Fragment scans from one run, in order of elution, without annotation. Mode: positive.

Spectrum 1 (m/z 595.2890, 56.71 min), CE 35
mz,intensity
533.4857,84
534.2951,345
535.3228,999
536.3240,297

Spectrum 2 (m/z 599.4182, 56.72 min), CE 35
mz,intensity
221.1235,124
364.2412,41
377.2252,43
391.3763,49
441.4073,79
507.3707,999
563.4453,87
581.3852,343

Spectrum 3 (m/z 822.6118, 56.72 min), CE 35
mz,intensity
339.3687,141
520.8983,154
521.5486,999
545.3712,273
626.4528,126
644.4861,428
645.4723,487
775.5095,111
789.0268,336
806.1908,109

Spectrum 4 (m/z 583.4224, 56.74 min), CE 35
mz,intensity
261.2741,118
365.3004,116
377.4068,119
391.3110,128
415.4143,193
483.4294,116
491.5352,247
525.1386,151
541.4977,125
565.3400,999

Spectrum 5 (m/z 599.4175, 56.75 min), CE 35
mz,intensity
221.1548,125
391.2906,48
415.3745,47
441.4039,96
507.3345,999
563.3212,92
581.3920,329

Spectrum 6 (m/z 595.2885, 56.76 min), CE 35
mz,intensity
533.5482,93
534.5291,332
535.3519,999
536.4490,262

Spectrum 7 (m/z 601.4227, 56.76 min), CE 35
mz,intensity
221.1628,92
223.1853,66
417.3499,47
443.3824,92
495.3746,48
508.4910,256
509.4223,999
581.4365,123
582.6435,132
583.4171,244

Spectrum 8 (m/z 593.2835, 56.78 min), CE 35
mz,intensity
533.3455,999
534.3195,346
535.2847,303

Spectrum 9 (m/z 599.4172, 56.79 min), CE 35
mz,intensity
221.1840,122
441.3976,72
493.3218,40
507.3541,999
563.4266,85
581.3930,327

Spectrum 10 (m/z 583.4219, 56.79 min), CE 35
mz,intensity
365.3611,147
375.3467,116
377.3827,133
415.4039,269
443.4252,117
483.4411,122
491.4551,263
525.3668,146
541.4965,149
565.3930,999

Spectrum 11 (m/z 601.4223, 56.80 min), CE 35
mz,intensity
221.1584,81
223.2133,90
443.3267,93
495.4382,43
508.3217,194
509.3585,999
565.5252,52
581.3576,103
582.3624,101
583.4155,254

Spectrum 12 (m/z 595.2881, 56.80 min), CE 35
mz,intensity
533.5472,108
534.5020,361
535.3499,999
536.3647,288

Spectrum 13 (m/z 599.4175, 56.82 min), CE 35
mz,intensity
221.2099,133
377.3294,44
391.3658,46
441.3920,82
493.3703,44
507.3408,999
508.3174,269
563.4270,104
581.3465,300
582.4138,120

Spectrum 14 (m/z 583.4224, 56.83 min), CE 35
mz,intensity
221.1259,107
261.1034,123
377.3582,120
391.3096,145
415.3386,257
483.3196,101
491.4158,247
525.3177,106
541.5856,162
565.4503,999

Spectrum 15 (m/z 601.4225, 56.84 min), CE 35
mz,intensity
221.2072,75
223.1273,89
443.3497,83
507.5663,79
508.5496,272
509.3852,999
565.3844,79
581.3642,125
582.3923,122
583.4568,336

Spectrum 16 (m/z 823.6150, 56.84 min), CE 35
mz,intensity
339.3651,172
500.1917,89
521.3312,846
522.4741,441
545.3371,512
546.4362,168
683.4955,999
684.5521,90
701.5037,163
781.3885,459

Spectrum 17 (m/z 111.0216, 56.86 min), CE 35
mz,intensity
70.0575,395
77.9816,457
81.0090,210
95.9660,999
101.0715,404

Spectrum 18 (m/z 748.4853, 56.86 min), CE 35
mz,intensity
589.4033,509
606.6813,73
607.3275,654
730.1967,999

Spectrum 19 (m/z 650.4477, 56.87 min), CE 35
mz,intensity
184.0890,999
394.3510,55
496.3596,59
556.5173,70
557.4501,185
558.5563,138
575.5522,54
614.5826,49
631.4388,564
632.5720,309

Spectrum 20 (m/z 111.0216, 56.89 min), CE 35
mz,intensity
69.0571,743
70.0241,88
82.8986,999
84.0349,299
103.0296,82
104.9287,207
108.1092,371

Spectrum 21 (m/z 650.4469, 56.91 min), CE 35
mz,intensity
184.1949,999
496.2736,74
509.3918,55
556.5281,135
557.5290,255
558.5695,161
575.5120,113
593.4057,78
631.5617,656
632.4932,546

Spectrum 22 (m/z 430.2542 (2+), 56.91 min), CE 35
mz,intensity
341.2944,340
343.3181,427
360.3055,607
361.2894,999
362.2186,843
363.2078,647
500.2619,534
501.3113,830
502.3031,715
503.2549,456

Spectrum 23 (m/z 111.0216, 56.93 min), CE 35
mz,intensity
69.0971,999
83.0360,956
83.9543,83
93.1070,106
103.9180,126

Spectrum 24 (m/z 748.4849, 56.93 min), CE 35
mz,intensity
589.4013,499
607.2546,731
730.2104,999

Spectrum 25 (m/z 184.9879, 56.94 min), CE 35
mz,intensity
140.1248,51
140.9915,851
143.8988,999
167.0238,47

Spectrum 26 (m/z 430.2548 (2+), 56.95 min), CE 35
mz,intensity
359.2411,333
360.2619,735
361.2493,999
362.1686,957
363.1850,649
500.2711,530
501.2673,757
502.2548,718
503.2587,492
504.3415,271

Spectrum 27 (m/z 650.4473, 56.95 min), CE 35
mz,intensity
184.0896,999
394.2280,84
556.4866,137
557.5815,290
558.5551,194
575.5095,110
613.7177,64
631.5454,646
632.4687,560
640.9524,59

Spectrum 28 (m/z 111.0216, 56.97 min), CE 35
mz,intensity
67.0364,226
68.9841,497
69.9535,73
80.0061,98
83.0863,999
93.0987,297
94.1052,70
101.9462,258
105.1126,248
107.9211,165

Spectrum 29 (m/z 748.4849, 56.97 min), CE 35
mz,intensity
313.2969,40
589.3437,502
607.3047,787
729.6907,130
730.3383,999

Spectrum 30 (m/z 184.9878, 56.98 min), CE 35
mz,intensity
140.1244,54
141.0044,876
143.9619,999
167.1621,72
176.0787,69

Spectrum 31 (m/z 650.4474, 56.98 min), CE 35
mz,intensity
184.1313,999
341.2844,74
496.4301,67
556.5017,146
557.5871,130
558.6110,169
613.6756,83
631.6933,806
632.6273,504
640.7816,95

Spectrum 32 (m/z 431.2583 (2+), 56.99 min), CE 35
mz,intensity
359.2178,651
360.1997,999
361.2210,977
362.2476,426
375.2013,338
499.3212,243
500.3075,524
501.2357,663
502.3088,527
503.2910,161

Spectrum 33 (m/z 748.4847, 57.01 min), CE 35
mz,intensity
351.1880,42
589.4059,526
590.4992,209
607.2559,853
608.3533,308
729.7377,155
730.3401,999
731.2593,418

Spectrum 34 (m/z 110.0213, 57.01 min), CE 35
mz,intensity
89.9468,348
90.6397,999
98.8412,99
99.4828,165

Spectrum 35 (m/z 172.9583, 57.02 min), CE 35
mz,intensity
131.1605,87
131.9555,999

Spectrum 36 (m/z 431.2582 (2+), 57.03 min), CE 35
mz,intensity
336.2283,200
359.2300,773
360.2489,873
361.2024,999
362.1973,347
375.2173,368
500.3969,507
501.3224,691
502.2332,401
503.2793,220

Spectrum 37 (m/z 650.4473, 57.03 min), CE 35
mz,intensity
184.0542,999
496.6651,68
509.2340,69
556.6532,83
557.5991,223
558.6304,185
563.2620,59
591.4971,61
631.5005,461
632.5176,733

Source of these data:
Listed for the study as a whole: Physcomitrium patens, blank sample
Instrument: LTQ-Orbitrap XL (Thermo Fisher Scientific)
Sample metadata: strain: Gransden; organism: Physcomitrium patens; treatment: 18O treatment; tissue: gametophore
Dataset: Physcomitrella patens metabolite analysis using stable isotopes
